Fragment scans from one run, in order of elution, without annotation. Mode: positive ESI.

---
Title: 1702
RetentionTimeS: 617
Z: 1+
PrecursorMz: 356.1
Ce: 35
mz: [338.7,177.1,337.6,194.1]
intensity: [1.00,0.35,0.05,0.03]

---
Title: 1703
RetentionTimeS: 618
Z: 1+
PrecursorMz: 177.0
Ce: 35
mz: [142.0,130.1,159.9,96.1]
intensity: [1.00,0.05,0.05,0.04]

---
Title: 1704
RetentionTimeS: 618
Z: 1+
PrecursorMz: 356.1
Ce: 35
mz: [340.9,340.3,178.1,177.1,179.1,339.5,312.3,314.3,229.2,313.3,230.1]
intensity: [1.00,0.41,0.23,0.14,0.13,0.12,0.03,0.03,0.03,0.02,0.02]

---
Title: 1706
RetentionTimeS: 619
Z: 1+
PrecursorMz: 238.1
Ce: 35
mz: [220.1,221.1,202.1,203.1,120.0,180.1]
intensity: [1.00,0.27,0.26,0.09,0.02,0.02]

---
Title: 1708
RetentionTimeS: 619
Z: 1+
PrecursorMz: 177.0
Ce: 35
mz: [141.0,158.9,129.1,95.0]
intensity: [1.00,0.07,0.07,0.06]

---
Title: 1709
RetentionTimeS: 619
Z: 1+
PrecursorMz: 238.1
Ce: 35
mz: [221.1,203.1,222.0]
intensity: [1.00,0.23,0.02]

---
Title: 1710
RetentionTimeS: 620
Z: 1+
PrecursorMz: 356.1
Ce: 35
mz: [339.6,178.1,177.0,338.5,194.2]
intensity: [1.00,0.17,0.16,0.08,0.03]

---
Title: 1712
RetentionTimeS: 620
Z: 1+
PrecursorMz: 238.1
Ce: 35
mz: [220.0,221.1,202.1,203.1,180.1,176.0,120.1]
intensity: [1.00,0.29,0.26,0.08,0.02,0.02,0.02]

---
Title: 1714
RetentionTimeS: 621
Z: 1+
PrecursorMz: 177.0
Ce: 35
mz: [141.0,159.0,129.0,95.1,134.1,149.2]
intensity: [1.00,0.07,0.07,0.06,0.03,0.02]

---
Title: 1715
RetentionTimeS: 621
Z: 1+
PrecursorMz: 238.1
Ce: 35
mz: [221.0,203.1,222.1]
intensity: [1.00,0.22,0.03]

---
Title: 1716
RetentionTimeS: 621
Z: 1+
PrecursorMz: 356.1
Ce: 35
mz: [339.8,177.1,178.1,338.8,194.0,195.2,337.6]
intensity: [1.00,0.21,0.18,0.18,0.06,0.03,0.02]

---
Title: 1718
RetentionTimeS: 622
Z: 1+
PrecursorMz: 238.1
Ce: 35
mz: [220.0,221.1,202.1,203.1,120.1,180.1]
intensity: [1.00,0.29,0.27,0.09,0.03,0.02]

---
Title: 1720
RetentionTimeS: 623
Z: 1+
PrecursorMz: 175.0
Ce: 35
mz: [141.0,158.9,95.0,129.0,134.1,149.0]
intensity: [1.00,0.10,0.07,0.06,0.05,0.03]

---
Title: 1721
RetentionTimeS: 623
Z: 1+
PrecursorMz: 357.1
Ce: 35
mz: [339.7,177.1,178.1,338.7,194.1,195.1]
intensity: [1.00,0.17,0.14,0.09,0.06,0.04]

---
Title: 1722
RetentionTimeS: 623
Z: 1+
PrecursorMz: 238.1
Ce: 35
mz: [221.1,203.1,222.1,181.1]
intensity: [1.00,0.23,0.03,0.02]

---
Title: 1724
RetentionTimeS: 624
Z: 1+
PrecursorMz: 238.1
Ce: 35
mz: [220.1,221.1,202.1,203.1,219.2,120.0,180.1]
intensity: [1.00,0.30,0.25,0.10,0.06,0.02,0.02]

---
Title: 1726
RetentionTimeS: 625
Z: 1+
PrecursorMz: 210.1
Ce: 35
mz: [192.9,175.0]
intensity: [1.00,0.07]

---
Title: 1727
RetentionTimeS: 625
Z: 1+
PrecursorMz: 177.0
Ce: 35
mz: [141.0,159.0,134.1,129.0,149.0,95.0,131.1,132.9,105.1,61.0,148.2]
intensity: [1.00,0.14,0.10,0.07,0.06,0.06,0.03,0.03,0.03,0.02,0.02]

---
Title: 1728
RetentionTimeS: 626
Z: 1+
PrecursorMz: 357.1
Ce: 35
mz: [339.9,339.3,177.1,178.1,194.0,338.5,195.1,312.1,313.2]
intensity: [1.00,0.42,0.29,0.25,0.15,0.11,0.08,0.03,0.03]

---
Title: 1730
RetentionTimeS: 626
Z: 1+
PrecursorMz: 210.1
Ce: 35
mz: [193.0,194.0,175.0,176.1]
intensity: [1.00,0.24,0.08,0.02]

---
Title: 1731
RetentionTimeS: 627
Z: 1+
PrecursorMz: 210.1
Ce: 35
mz: [193.9,176.0]
intensity: [1.00,0.07]

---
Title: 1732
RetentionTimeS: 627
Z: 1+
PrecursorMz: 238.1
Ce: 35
mz: [220.1,202.0,221.0,180.0,120.0]
intensity: [1.00,0.21,0.03,0.03,0.02]

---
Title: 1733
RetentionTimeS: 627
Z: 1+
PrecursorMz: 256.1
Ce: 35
mz: [155.1,114.0,124.1,97.1,99.1,238.1,210.1,212.2,126.1]
intensity: [1.00,0.25,0.16,0.12,0.10,0.08,0.04,0.04,0.02]

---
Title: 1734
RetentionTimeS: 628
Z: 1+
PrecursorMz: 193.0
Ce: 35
mz: [175.0,147.0]
intensity: [1.00,0.06]

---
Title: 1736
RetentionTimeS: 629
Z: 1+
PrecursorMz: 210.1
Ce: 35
mz: [192.9,194.0,174.9,176.0]
intensity: [1.00,0.28,0.09,0.02]

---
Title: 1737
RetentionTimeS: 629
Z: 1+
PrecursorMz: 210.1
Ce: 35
mz: [193.9,175.9]
intensity: [1.00,0.07]

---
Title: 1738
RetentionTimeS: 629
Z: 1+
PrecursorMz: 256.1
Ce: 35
mz: [155.1,114.0,97.1,124.0,99.2,238.1,210.0,212.1,86.0,228.2]
intensity: [1.00,0.25,0.12,0.11,0.10,0.07,0.04,0.04,0.02,0.02]

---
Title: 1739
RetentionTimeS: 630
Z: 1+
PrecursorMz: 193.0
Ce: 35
mz: [174.9,147.1]
intensity: [1.00,0.06]

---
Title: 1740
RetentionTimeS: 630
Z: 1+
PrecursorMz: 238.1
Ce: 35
mz: [220.0,202.1,221.0,192.2,180.1,120.1]
intensity: [1.00,0.25,0.03,0.03,0.02,0.02]

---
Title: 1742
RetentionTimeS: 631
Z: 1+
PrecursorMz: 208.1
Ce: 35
mz: [192.9,194.0,175.0,175.9]
intensity: [1.00,0.30,0.09,0.02]

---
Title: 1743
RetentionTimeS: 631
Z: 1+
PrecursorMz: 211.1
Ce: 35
mz: [193.9,175.9]
intensity: [1.00,0.07]

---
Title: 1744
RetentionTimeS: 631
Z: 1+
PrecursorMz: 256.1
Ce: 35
mz: [155.1,114.0,97.0,124.0,99.1,238.1,210.0,212.2,228.1,86.0]
intensity: [1.00,0.24,0.13,0.12,0.10,0.10,0.05,0.03,0.03,0.02]

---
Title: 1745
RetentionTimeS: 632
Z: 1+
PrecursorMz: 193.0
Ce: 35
mz: [174.9,147.0,177.0]
intensity: [1.00,0.07,0.02]

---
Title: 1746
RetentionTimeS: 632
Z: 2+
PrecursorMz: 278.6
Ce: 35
mz: [270.4,130.0,298.1,247.5,271.1,299.0,428.1,427.2,131.1,241.5,248.2,261.2,84.1,429.2,256.3,300.2,255.5,205.0,482.2,149.2,214.8,353.2,214.1,242.2,232.3,493.1,495.2,233.1]
intensity: [1.00,0.66,0.51,0.48,0.29,0.26,0.25,0.25,0.19,0.13,0.12,0.07,0.07,0.07,0.05,0.05,0.04,0.04,0.04,0.04,0.03,0.03,0.03,0.03,0.03,0.03,0.03,0.02]

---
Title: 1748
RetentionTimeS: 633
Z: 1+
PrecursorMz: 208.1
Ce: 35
mz: [192.9,194.0,174.9,191.1,176.1]
intensity: [1.00,0.30,0.09,0.03,0.02]

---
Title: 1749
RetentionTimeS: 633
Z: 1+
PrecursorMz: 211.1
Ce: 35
mz: [193.9,176.0]
intensity: [1.00,0.06]

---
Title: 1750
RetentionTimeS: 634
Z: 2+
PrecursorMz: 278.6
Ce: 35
mz: [270.4,130.1,298.1,247.5,428.1,299.1,271.1,427.1,131.0,248.2,241.5,255.9,84.0,261.1,429.1,204.9,300.1,214.4,352.1,149.0,231.1,482.2,494.2,242.2,232.3,132.0,410.2,481.1]
intensity: [1.00,0.52,0.46,0.37,0.23,0.22,0.22,0.21,0.17,0.10,0.09,0.07,0.07,0.06,0.05,0.05,0.04,0.04,0.03,0.03,0.03,0.02,0.02,0.02,0.02,0.02,0.02,0.02]

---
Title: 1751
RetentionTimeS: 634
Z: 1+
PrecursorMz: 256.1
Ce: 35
mz: [155.1,114.0,238.1,124.1,97.1,99.1,210.1,212.1,228.3,126.1,86.1]
intensity: [1.00,0.26,0.16,0.14,0.12,0.11,0.05,0.05,0.04,0.03,0.02]

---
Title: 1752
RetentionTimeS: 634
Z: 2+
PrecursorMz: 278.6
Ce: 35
mz: [270.9,130.1,298.1,299.1,248.2,131.1,247.5,428.1,271.6,429.2,241.8,300.2,256.4,427.1,261.1,84.1,132.2,482.3,214.5,353.1,204.9,262.1,149.2,494.1,215.3,85.0,495.2,430.2]
intensity: [1.00,0.42,0.29,0.29,0.26,0.22,0.20,0.20,0.16,0.13,0.11,0.09,0.07,0.07,0.05,0.05,0.04,0.03,0.03,0.03,0.03,0.03,0.03,0.02,0.02,0.02,0.02,0.02]

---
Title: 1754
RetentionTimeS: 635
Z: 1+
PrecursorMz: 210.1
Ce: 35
mz: [192.9,194.0,175.0,191.0,145.1,176.0]
intensity: [1.00,0.28,0.09,0.05,0.03,0.02]

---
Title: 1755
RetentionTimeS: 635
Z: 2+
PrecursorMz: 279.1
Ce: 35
mz: [270.5,130.1,298.1,247.4,427.1,299.1,428.1,131.1,271.2,261.1,241.4,248.1,84.0,205.0,255.9,214.3,429.1,300.2,149.1,352.1,232.4,494.1,493.1,233.1,242.3,481.2,235.0,262.2]
intensity: [1.00,0.52,0.45,0.44,0.21,0.20,0.19,0.16,0.15,0.07,0.07,0.06,0.06,0.06,0.06,0.05,0.04,0.03,0.03,0.03,0.03,0.03,0.02,0.02,0.02,0.02,0.02,0.02]

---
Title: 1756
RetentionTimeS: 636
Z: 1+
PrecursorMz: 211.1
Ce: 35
mz: [194.0,193.3,176.0]
intensity: [1.00,0.14,0.09]

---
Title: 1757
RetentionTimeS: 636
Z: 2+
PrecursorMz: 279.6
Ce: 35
mz: [270.8,247.8,130.0,298.1,299.1,131.1,428.1,429.1,271.6,300.1,427.2,256.4,242.3,241.5,204.9,248.7,261.2,84.1,214.4,132.2,149.1,353.1,262.1,233.3,483.2,494.2,215.2,201.2]
intensity: [1.00,0.49,0.41,0.31,0.30,0.26,0.24,0.15,0.15,0.13,0.11,0.08,0.07,0.06,0.06,0.06,0.06,0.04,0.04,0.04,0.04,0.03,0.03,0.03,0.03,0.03,0.02,0.02]

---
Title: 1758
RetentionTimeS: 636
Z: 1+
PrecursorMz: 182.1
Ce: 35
mz: [165.1,136.1,154.0]
intensity: [1.00,0.26,0.03]

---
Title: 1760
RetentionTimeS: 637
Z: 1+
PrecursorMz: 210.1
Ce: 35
mz: [192.8,194.0,191.1,174.9,145.2,176.0]
intensity: [1.00,0.31,0.07,0.07,0.04,0.02]

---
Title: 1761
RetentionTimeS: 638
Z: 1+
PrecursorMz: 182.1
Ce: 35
mz: [165.0,136.1]
intensity: [1.00,0.26]

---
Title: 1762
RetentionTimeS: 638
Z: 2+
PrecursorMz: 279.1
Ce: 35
mz: [270.4,130.1,298.1,247.4,299.1,271.1,428.1,427.1,131.1,241.5,261.1,248.1,429.2,84.0,205.1,214.4,255.8,149.1,300.2,353.1,262.2,352.1,494.0,201.1,482.2,85.1,167.1,251.1]
intensity: [1.00,0.56,0.52,0.44,0.23,0.23,0.22,0.21,0.17,0.12,0.11,0.11,0.08,0.06,0.06,0.05,0.05,0.05,0.04,0.03,0.03,0.03,0.03,0.03,0.03,0.02,0.02,0.02]

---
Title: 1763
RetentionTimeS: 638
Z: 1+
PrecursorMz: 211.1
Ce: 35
mz: [194.0,193.3,176.0,147.2]
intensity: [1.00,0.19,0.07,0.02]

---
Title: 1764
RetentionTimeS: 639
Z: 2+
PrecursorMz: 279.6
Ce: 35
mz: [270.8,247.8,130.1,299.1,298.0,131.0,428.1,429.1,271.7,241.8,300.1,427.2,205.0,261.1,256.3,248.6,149.0,214.4,84.1,262.1,132.1,495.2,233.1,353.2,483.2,85.1,201.2,262.8]
intensity: [1.00,0.38,0.37,0.28,0.27,0.21,0.20,0.13,0.12,0.10,0.09,0.08,0.08,0.08,0.07,0.05,0.04,0.04,0.04,0.04,0.03,0.03,0.03,0.03,0.02,0.02,0.02,0.02]

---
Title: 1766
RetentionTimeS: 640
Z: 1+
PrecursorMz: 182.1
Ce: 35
mz: [165.0,166.1,136.2,142.0,137.1,163.1,154.1]
intensity: [1.00,0.50,0.29,0.22,0.13,0.03,0.02]

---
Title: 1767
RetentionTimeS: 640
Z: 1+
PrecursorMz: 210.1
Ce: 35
mz: [193.0,192.3,175.0,146.1]
intensity: [1.00,0.16,0.08,0.03]

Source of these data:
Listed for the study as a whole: Physcomitrium patens, blank sample
Acquired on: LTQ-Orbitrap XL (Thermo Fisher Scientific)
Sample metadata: tissue: gametophore; organism: Physcomitrium patens; strain: Gransden
Dataset: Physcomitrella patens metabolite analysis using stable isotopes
